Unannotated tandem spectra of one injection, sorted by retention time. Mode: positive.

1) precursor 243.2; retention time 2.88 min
103.1 8
105.1 53
106.1 4
122.1 14
155.1 5
161.0 5
163.0 8
163.1 4
164.1 26
165.1 4
165.1 4
170.0 5
176.1 4
182.1 4
192.1 5
201.0 5
201.5 5
205.0 4
236.6 4
241.1 6
241.1 24
243.1 100

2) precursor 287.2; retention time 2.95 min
105.1 13
113.7 8
157.2 8
173.0 8
173.6 11
182.1 8
187.2 8
223.1 8
241.1 12
242.1 11
243.1 8
243.1 11
245.2 8
248.1 10
252.1 9
267.9 8
285.2 10
285.3 14
287.1 9
287.1 16
287.2 100
287.2 9

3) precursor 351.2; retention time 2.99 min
58.5 5
138.1 5
147.3 5
156.1 5
177.4 5
185.9 6
210.2 7
221.1 5
241.1 6
252.6 5
258.6 6
287.2 6
292.2 7
320.7 6
321.4 6
323.1 5
341.5 5
349.1 6
349.2 31
351.1 5
351.2 100
351.3 5

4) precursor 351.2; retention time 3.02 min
93.1 3
105.1 4
118.4 2
132.1 2
173.1 2
185.6 2
238.9 2
241.0 2
242.1 4
243.6 2
265.1 2
272.3 2
288.2 2
289.1 2
304.1 2
304.6 2
320.1 2
323.2 2
324.8 2
349.1 3
349.2 15
351.2 100

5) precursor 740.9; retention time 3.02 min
102.1 14
193.1 14
213.1 11
231.1 17
233.1 16
261.1 11
280.1 16
297.3 12
362.2 29
380.2 21
451.2 18
481.2 31
482.2 13
486.3 37
496.8 12
497.2 30
503.3 11
598.3 100
599.3 27
600.3 14
733.9 16
738.9 13

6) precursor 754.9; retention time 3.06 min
203.1 19
282.1 19
419.2 20
448.1 21
673.9 23
676.3 23
717.9 25
720.4 23
722.9 20
729.4 21
735.9 21
737.3 20
743.4 25
743.9 32
750.1 20
750.4 21
750.9 39
751.4 100
751.9 81
752.4 42
752.9 75
754.9 81

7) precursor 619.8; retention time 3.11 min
120.1 10
197.1 4
215.1 4
215.2 4
362.2 6
433.2 6
434.2 5
493.8 4
531.8 4
546.3 5
563.3 4
582.3 4
602.8 6
607.8 5
608.9 5
610.8 5
611.3 15
611.8 9
612.3 6
617.3 4
619.8 100
619.9 4

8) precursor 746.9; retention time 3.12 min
219.1 16
233.1 10
253.1 9
335.2 10
371.2 10
373.2 10
478.3 9
498.3 20
535.2 9
670.4 12
673.4 10
684.9 9
721.4 10
728.9 11
729.4 11
734.4 13
742.9 34
743.4 100
743.9 35
744.4 22
744.9 23
746.9 37

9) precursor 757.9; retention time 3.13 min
128.1 12
194.2 11
498.3 19
520.8 11
598.3 17
615.8 12
644.3 12
662.3 12
664.6 11
670.8 11
675.3 12
683.8 11
691.8 11
709.8 11
711.8 11
720.9 19
732.4 13
753.9 36
754.4 100
754.9 42
755.4 21
757.9 29

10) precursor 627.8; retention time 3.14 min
427.2 7
467.7 6
471.7 6
536.9 6
555.8 6
557.3 7
562.3 7
563.3 6
576.3 6
591.6 7
603.3 6
604.8 17
605.8 8
618.8 29
619.3 24
619.8 15
620.3 16
620.8 16
621.8 17
622.3 6
626.2 6
627.8 100

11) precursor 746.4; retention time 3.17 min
100.1 16
227.1 9
380.2 11
568.3 10
667.8 10
690.9 12
707.5 12
711.9 17
720.9 10
724.9 12
728.9 13
733.9 14
734.4 17
734.9 22
741.9 12
742.9 100
743.3 11
743.4 95
743.9 61
744.4 33
744.9 12
746.4 58

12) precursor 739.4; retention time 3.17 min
102.1 19
191.1 41
210.2 20
214.2 23
219.1 28
219.1 21
278.9 19
482.3 20
570.3 21
602.4 20
611.3 25
620.3 24
713.4 24
733.9 50
734.4 20
735.4 43
735.9 100
736.4 54
736.9 29
737.9 21
739.4 59
739.5 20

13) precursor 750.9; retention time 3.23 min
607.8 4
644.8 4
676.3 6
689.4 4
692.9 4
693.4 4
705.9 4
711.9 4
714.9 7
715.4 5
718.4 4
728.9 9
729.4 6
731.9 5
742.9 5
743.4 5
746.4 5
747.3 4
747.4 6
747.9 5
750.9 100
751.1 6

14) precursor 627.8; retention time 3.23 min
321.7 7
349.1 7
371.2 7
386.7 7
397.2 8
416.2 7
424.7 7
434.6 9
505.3 6
562.3 7
605.3 9
616.3 7
618.8 37
619.3 34
619.8 19
620.3 10
621.8 14
623.8 7
624.3 19
624.8 10
625.8 7
627.8 100

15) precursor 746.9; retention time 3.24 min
100.1 15
191.1 14
233.1 12
321.1 10
514.3 11
535.3 9
625.4 11
706.4 15
714.9 23
715.4 10
722.4 11
728.9 23
733.9 22
734.4 13
735.9 17
741.9 18
742.9 59
743.4 100
743.9 67
744.4 42
745.3 13
746.9 57

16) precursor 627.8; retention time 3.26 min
371.2 5
439.2 5
456.2 5
463.2 5
520.8 7
531.2 6
550.8 5
600.3 6
605.3 11
606.5 6
611.8 5
618.8 34
619.3 23
619.8 19
620.3 13
620.8 6
621.8 5
622.3 6
624.3 17
624.8 8
625.3 6
627.8 100

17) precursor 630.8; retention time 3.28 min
365.2 5
406.2 8
472.2 5
530.2 5
547.3 4
575.3 5
597.5 4
605.3 6
610.3 6
613.8 7
616.8 4
618.8 22
619.3 14
619.8 12
620.3 8
622.3 6
622.8 5
627.8 81
628.3 72
628.8 40
629.3 23
630.8 100

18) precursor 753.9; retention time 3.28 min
564.8 4
714.9 4
715.4 4
715.9 4
717.9 3
718.4 4
724.4 4
728.9 7
729.4 8
731.9 9
732.4 7
733.4 3
741.9 5
742.4 7
742.9 4
743.5 4
744.4 5
750.9 55
751.4 74
751.9 46
752.4 23
753.9 100

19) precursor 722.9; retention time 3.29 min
100.1 36
172.1 34
191.1 49
201.1 62
231.1 62
233.1 34
261.1 84
330.2 36
362.2 38
370.3 42
373.2 40
445.3 34
477.3 36
487.3 62
549.3 35
631.4 35
707.9 38
714.9 55
715.9 100
716.4 42
716.9 46
720.4 46

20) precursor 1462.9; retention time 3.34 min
385.2 4
486.3 3
597.4 3
615.4 9
750.9 3
751.4 4
757.5 3
860.5 3
1117.7 3
1238.6 2
1244.7 4
1335.7 2
1409.8 3
1426.8 5
1427.8 2
1428.8 3
1444.8 17
1445.8 12
1446.8 7
1447.8 3
1462.8 100
1463.3 2

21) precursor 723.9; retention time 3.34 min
100.1 9
191.1 10
208.1 6
211.1 10
219.1 10
231.1 10
261.1 12
317.2 6
362.2 11
487.3 7
495.8 9
558.3 11
584.9 7
630.4 16
715.4 10
715.9 12
716.4 9
717.4 8
719.9 8
721.9 8
722.4 8
723.9 100

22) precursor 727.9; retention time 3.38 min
100.1 12
146.1 13
201.1 13
219.1 12
231.1 15
233.1 13
234.1 13
486.3 15
544.2 10
615.4 11
616.4 10
630.4 19
666.4 10
673.4 13
722.9 13
723.4 13
723.9 71
724.4 100
724.9 50
725.4 27
725.9 16
727.9 32

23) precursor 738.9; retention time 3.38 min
100.1 20
191.1 12
211.1 8
219.1 9
233.1 9
576.3 8
674.9 8
717.9 10
720.9 21
721.4 14
722.4 8
726.4 11
726.9 16
729.4 11
732.4 10
734.9 99
735.4 100
735.9 53
736.4 40
736.9 8
737.4 11
738.9 24

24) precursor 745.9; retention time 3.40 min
100.1 6
191.1 7
570.3 4
626.8 4
684.9 5
711.9 5
713.9 5
720.9 11
721.4 9
723.9 5
724.4 4
724.9 4
734.4 5
734.9 8
735.9 7
736.4 7
742.9 100
743.4 80
743.7 4
743.9 37
744.4 13
745.9 90

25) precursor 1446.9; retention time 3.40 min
239.1 7
256.2 6
275.9 7
582.3 6
586.4 6
599.4 14
600.4 15
735.4 6
975.6 7
1101.6 7
1115.5 6
1150.8 6
1203.8 6
1204.7 6
1350.9 7
1402.9 9
1410.9 6
1428.8 17
1429.8 16
1430.8 8
1442.8 10
1446.8 100

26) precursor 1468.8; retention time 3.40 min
215.9 5
406.2 4
742.9 9
743.4 8
743.9 8
750.3 4
751.4 8
751.9 4
780.8 5
1053.1 8
1306.3 5
1332.2 4
1395.7 6
1444.8 5
1447.8 6
1448.8 8
1449.9 7
1463.9 7
1464.9 5
1465.8 5
1466.8 4
1468.8 100

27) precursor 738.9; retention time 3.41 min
100.1 13
219.1 7
239.1 9
647.4 7
706.9 7
707.4 11
711.9 8
712.9 7
720.9 14
721.4 14
725.9 7
726.4 16
727.4 7
729.9 11
733.9 13
734.4 7
734.9 58
735.4 100
735.9 58
736.4 48
736.9 13
738.9 11

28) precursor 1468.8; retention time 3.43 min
265.2 7
615.4 7
631.3 8
740.3 7
742.9 14
743.4 8
743.9 8
857.5 7
860.5 7
875.3 8
965.6 7
984.6 7
1236.4 7
1248.7 7
1249.8 7
1263.5 7
1357.7 7
1368.9 8
1390.7 7
1463.8 9
1466.8 15
1468.8 100

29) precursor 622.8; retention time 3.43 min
100.1 12
120.1 13
166.1 11
171.1 11
210.1 12
362.2 15
379.2 17
422.8 11
433.7 11
475.7 13
505.7 13
538.3 17
563.3 11
578.8 11
605.8 12
610.8 25
611.3 28
619.8 86
620.3 100
620.8 30
621.3 40
622.8 49

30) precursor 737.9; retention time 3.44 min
100.1 8
118.1 5
359.2 4
545.3 4
548.3 4
562.3 7
580.8 5
616.9 6
662.4 7
671.4 5
671.9 5
699.9 4
712.9 7
713.4 6
726.4 10
727.9 5
732.9 5
734.9 100
735.4 95
735.9 31
736.4 28
737.9 37

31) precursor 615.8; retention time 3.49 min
189.1 25
213.2 24
215.1 33
284.1 23
447.3 25
496.3 22
510.3 35
514.2 24
530.8 26
578.8 23
595.8 32
602.3 22
604.3 25
606.8 35
610.8 72
611.3 70
611.8 32
612.3 100
612.8 51
613.8 59
614.3 23
615.8 30

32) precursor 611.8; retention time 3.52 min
120.1 6
121.1 3
169.1 6
170.1 4
187.1 4
215.1 10
351.7 4
360.2 4
411.2 5
467.8 4
479.8 4
585.2 3
594.3 4
594.8 4
598.3 5
601.3 5
602.8 8
603.3 10
603.8 8
604.3 6
608.9 6
611.8 100

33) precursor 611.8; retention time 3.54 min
120.1 10
187.1 4
215.1 6
223.1 4
326.2 6
331.2 4
387.9 4
469.3 4
486.2 4
515.8 4
524.3 4
538.3 6
555.3 4
597.8 5
598.8 5
599.8 4
602.8 5
603.3 9
603.8 5
606.8 7
608.8 5
611.8 100

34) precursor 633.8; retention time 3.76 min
108.0 10
120.1 21
153.1 9
169.1 11
215.1 25
251.1 11
362.2 10
489.8 11
503.8 17
512.8 9
516.1 11
523.8 9
559.8 11
560.8 9
561.3 10
577.3 9
622.9 10
624.8 17
625.3 11
628.3 9
631.3 10
633.8 100

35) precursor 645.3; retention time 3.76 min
249.2 9
333.2 100
334.2 27
335.2 10
400.2 8
492.2 9
562.8 13
576.3 9
577.9 11
630.8 13
633.3 34
633.8 12
634.3 18
635.3 17
640.3 9
641.8 33
642.3 77
642.8 26
643.3 15
643.8 18
645.3 54
645.5 9

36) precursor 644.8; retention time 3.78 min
252.4 3
333.2 100
334.2 33
335.2 9
481.7 4
488.7 4
521.3 4
565.3 5
578.8 3
596.8 3
622.8 4
632.8 6
632.9 3
633.3 8
634.8 3
636.3 4
641.3 3
641.8 13
642.3 16
642.8 10
643.3 4
644.8 30

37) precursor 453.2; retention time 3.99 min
142.1 3
216.0 3
222.9 2
262.0 2
271.1 2
295.0 3
299.9 2
314.2 3
317.8 3
325.5 3
325.8 2
339.9 2
350.9 2
356.9 3
390.0 3
407.3 2
414.8 3
451.3 2
452.8 3
453.2 100
453.3 2
453.4 3

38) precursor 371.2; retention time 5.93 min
222.9 5
258.3 4
275.9 6
294.0 5
294.6 5
295.2 4
302.2 4
313.2 5
327.2 12
337.1 5
371.1 6
371.2 100
371.2 9

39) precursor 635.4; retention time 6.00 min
175.0 11
196.1 9
227.0 6
264.9 7
333.1 8
371.2 7
439.2 5
499.9 7
531.3 7
566.8 7
598.3 7
609.7 8
612.3 8
630.7 7
635.4 100

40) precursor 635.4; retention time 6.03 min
153.1 7
155.5 5
222.1 5
226.9 9
307.3 5
362.9 6
363.9 5
365.2 5
377.3 5
404.8 6
472.3 6
496.8 3
505.2 4
515.8 7
569.1 7
585.8 4
599.8 4
606.1 5
610.0 5
633.3 5
635.4 100
635.7 4

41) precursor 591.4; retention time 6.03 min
146.1 7
228.0 7
235.1 10
274.0 7
277.1 8
331.2 7
367.3 7
441.3 8
512.1 7
523.1 7
545.3 8
546.8 7
591.3 8
591.4 100

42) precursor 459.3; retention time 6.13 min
97.1 9
163.0 7
203.2 8
220.9 7
263.1 8
294.9 7
323.9 7
346.1 9
369.2 7
370.9 7
373.0 7
383.2 10
404.2 7
442.0 8
457.2 8
459.3 100

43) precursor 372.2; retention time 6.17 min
127.1 15
302.9 22
303.1 15
304.3 19
307.9 14
317.6 22
319.9 14
330.9 17
333.2 13
353.1 15
353.2 15
359.1 20
369.2 13
370.1 15
370.3 17
370.4 14
372.2 100
372.2 18
372.3 20

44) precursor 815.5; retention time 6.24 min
140.1 9
226.9 6
273.2 6
292.2 6
292.9 7
412.2 6
445.2 9
548.9 6
687.0 7
697.4 7
707.8 6
711.3 7
712.8 7
714.4 6
715.9 7
722.8 7
724.2 8
731.4 6
749.8 7
785.0 6
811.6 8
815.5 100

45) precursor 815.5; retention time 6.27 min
135.0 5
147.1 7
226.9 7
283.2 5
289.2 6
360.2 7
449.2 5
465.2 7
518.3 5
561.8 5
611.0 7
646.5 5
672.2 5
678.3 5
690.7 5
735.7 6
738.5 6
744.9 5
754.0 6
754.3 5
770.7 6
815.5 100

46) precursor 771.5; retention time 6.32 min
159.0 4
274.1 3
278.2 4
301.2 3
360.9 4
430.9 2
508.3 3
544.2 3
566.9 5
654.3 3
685.4 4
701.8 4
702.0 4
767.2 3
767.4 3
769.4 3
771.5 100
771.6 4

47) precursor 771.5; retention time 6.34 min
108.0 3
226.9 2
260.1 2
331.2 2
496.3 2
501.8 2
544.8 2
627.2 2
629.2 2
652.0 2
654.7 2
661.4 2
671.2 3
677.3 2
700.2 2
727.8 2
732.7 2
736.6 2
769.4 2
771.3 2
771.4 2
771.5 100

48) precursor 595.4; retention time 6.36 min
132.1 6
223.1 6
248.1 4
271.5 5
317.1 15
476.9 6
495.6 6
509.3 4
515.7 5
553.3 5
595.3 8
595.4 100

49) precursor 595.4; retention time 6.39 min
69.9 4
147.1 4
199.1 11
228.1 3
267.1 3
302.1 4
303.1 4
312.4 4
317.1 4
319.1 4
319.2 3
347.2 3
384.7 4
427.3 4
442.7 3
469.3 5
498.1 4
510.3 4
517.8 4
591.1 4
595.4 100
595.8 4

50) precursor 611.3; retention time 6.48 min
228.0 6
228.0 5
240.9 6
330.1 6
470.9 7
472.8 8
481.2 7
497.3 5
506.2 5
510.2 8
511.3 6
515.8 5
534.8 10
535.2 5
567.2 7
567.3 5
568.3 11
596.3 10
597.3 10
611.0 6
611.3 100
611.4 17

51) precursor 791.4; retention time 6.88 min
234.1 12
244.0 8
347.2 6
430.9 10
447.1 6
467.1 7
469.1 6
477.2 7
491.3 6
581.2 6
628.7 5
676.3 31
677.3 11
678.3 17
679.3 15
703.8 8
787.6 6
788.6 6
789.3 77
789.5 5
791.2 6
791.3 100

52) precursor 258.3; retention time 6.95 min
98.1 8
111.1 7
121.0 7
125.1 10
135.1 6
139.2 8
140.9 7
179.0 5
181.0 7
189.2 6
195.2 9
199.1 7
217.1 7
235.0 8
240.3 8
241.2 7
245.5 9
252.9 7
256.3 15
258.2 10
258.3 100

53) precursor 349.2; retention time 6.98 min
163.1 7
235.1 5
239.1 5
242.1 8
251.2 5
269.1 8
270.3 5
284.0 7
288.1 6
302.9 6
306.1 5
308.3 6
311.5 5
329.1 7
347.2 5
347.2 6
349.2 100
349.3 7

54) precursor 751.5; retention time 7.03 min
325.2 4
327.9 6
374.0 5
460.8 6
579.8 4
613.0 5
632.7 5
640.7 5
673.7 6
692.8 4
706.8 4
747.5 5
751.5 100

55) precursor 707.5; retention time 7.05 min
294.2 6
336.9 6
351.2 5
540.1 5
542.9 4
549.3 4
559.3 5
576.8 4
634.7 5
703.5 4
705.4 5
707.2 6
707.5 100

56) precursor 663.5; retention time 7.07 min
143.2 8
226.9 7
305.9 7
306.2 7
402.8 5
417.8 8
456.9 6
481.3 6
493.9 7
500.8 8
528.9 6
551.9 8
581.8 7
589.3 6
614.8 8
619.0 7
619.9 6
631.7 6
663.3 9
663.5 100
663.6 6

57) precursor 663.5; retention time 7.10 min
123.9 3
226.9 4
288.9 2
319.2 2
320.2 2
350.2 2
379.2 3
388.2 2
416.8 2
483.3 2
502.8 2
547.2 2
574.8 3
578.3 3
590.3 2
591.8 2
592.3 3
614.0 2
659.5 2
663.4 2
663.4 3
663.5 100

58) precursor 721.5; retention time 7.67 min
137.1 6
226.9 6
298.2 7
314.9 7
346.9 6
360.9 6
376.2 6
448.2 6
457.6 7
544.8 6
549.3 6
629.8 6
646.3 9
654.9 9
655.3 6
656.3 8
662.3 7
721.4 6
721.5 100
721.7 6

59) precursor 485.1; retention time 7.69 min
48.3 7
52.6 8
244.9 6
280.9 6
288.9 12
322.9 6
372.9 5
441.2 6
441.3 6
443.3 6
482.3 12
482.8 5
485.1 100
485.3 5

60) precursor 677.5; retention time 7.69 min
141.1 9
141.1 8
159.0 7
179.3 10
342.9 8
485.1 6
485.3 7
495.6 6
545.8 8
638.3 7
643.9 7
661.4 6
661.9 6
677.5 100

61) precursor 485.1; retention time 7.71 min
190.0 3
200.3 3
224.1 3
250.0 5
372.2 3
378.8 3
380.0 3
406.1 3
424.4 4
427.0 4
453.3 3
471.3 3
482.8 3
483.3 3
485.1 100
485.2 3

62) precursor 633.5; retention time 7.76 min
207.8 4
227.0 7
228.0 3
263.1 3
276.9 3
362.9 3
362.9 8
372.1 3
426.1 2
430.9 4
459.3 3
498.9 3
503.9 2
522.8 3
562.9 3
597.8 3
601.7 3
631.0 3
633.5 100
633.6 3

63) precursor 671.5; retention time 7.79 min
164.9 6
218.1 5
226.9 7
244.7 7
301.2 7
362.9 7
415.3 6
461.9 6
509.4 5
588.3 5
611.5 5
671.4 6
671.5 100

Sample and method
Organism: Cyanobacteria
Acquired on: maXis
Preparation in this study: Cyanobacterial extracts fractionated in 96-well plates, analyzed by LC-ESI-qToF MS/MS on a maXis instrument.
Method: LC-ESI-qToF MS/MS, maXis
Project: Cyanobacteria
